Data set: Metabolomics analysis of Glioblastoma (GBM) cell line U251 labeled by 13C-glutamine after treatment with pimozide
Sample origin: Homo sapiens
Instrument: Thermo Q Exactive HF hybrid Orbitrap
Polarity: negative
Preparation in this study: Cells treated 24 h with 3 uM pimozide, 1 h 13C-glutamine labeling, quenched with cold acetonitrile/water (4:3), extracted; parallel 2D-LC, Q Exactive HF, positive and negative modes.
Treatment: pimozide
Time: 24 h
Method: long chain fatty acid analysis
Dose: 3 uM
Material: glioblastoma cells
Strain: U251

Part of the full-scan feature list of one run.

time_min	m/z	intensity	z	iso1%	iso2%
18.01	365.268	1.1e5	-	-	-
18.02	351.252	3.9e5	1	22	-
18.02	528.464	2.3e5	1	37	15
18.02	769.559	1.3e5	-	-	-
18.02	186.114	4.3e5	-	-	-
18.02	596.335	3.7e5	1	35	8
18.02	323.221	2.8e5	-	-	-
18.02	284.268	2.2e5	-	-	-
18.02	748.515	2.1e5	1	45	-
18.02	736.493	1.7e5	1	50	-
18.02	381.338	1.7e5	1	29	-
18.02	569.449	1.6e5	1	27	24
18.02	403.307	1.5e5	-	-	-
18.02	496.438	1.4e5	1	31	-
18.02	570.500	9.4e4	-	-	-
18.02	337.237	9.1e4	-	-	-
18.03	556.478	3.6e5	1	37	-
18.03	599.454	2.8e5	1	40	28
18.03	549.464	2.7e5	1	36	-
18.03	623.454	1.8e5	1	39	-
18.03	625.468	1.5e5	1	43	30
18.03	558.485	1.4e5	1	28	-
18.03	551.470	1.3e5	-	-	-
18.03	741.516	1.1e5	-	-	-
18.03	242.176	9.4e4	-	-	-
18.03	257.103	9.0e4	-	-	-
18.03	766.544	2.6e5	1	48	-
18.03	542.435	1.1e5	1	40	57
18.03	506.458	1.0e5	1	36	-
18.03	768.562	1.3e5	-	-	-
18.03	613.471	9.3e4	1	42	26
18.04	740.524	1.3e5	-	-	-
18.04	622.247	1.2e5	1	25	-
18.04	465.305	5.3e5	1	31	-
18.04	712.296	1.5e5	1	37	-
18.04	596.492	1.1e5	-	-	-
18.04	744.562	8.7e4	1	51	24
18.06	196.026	2.1e5	1	10	-
18.10	389.343	4.6e5	1	29	6
18.10	771.532	1.0e5	-	-	-
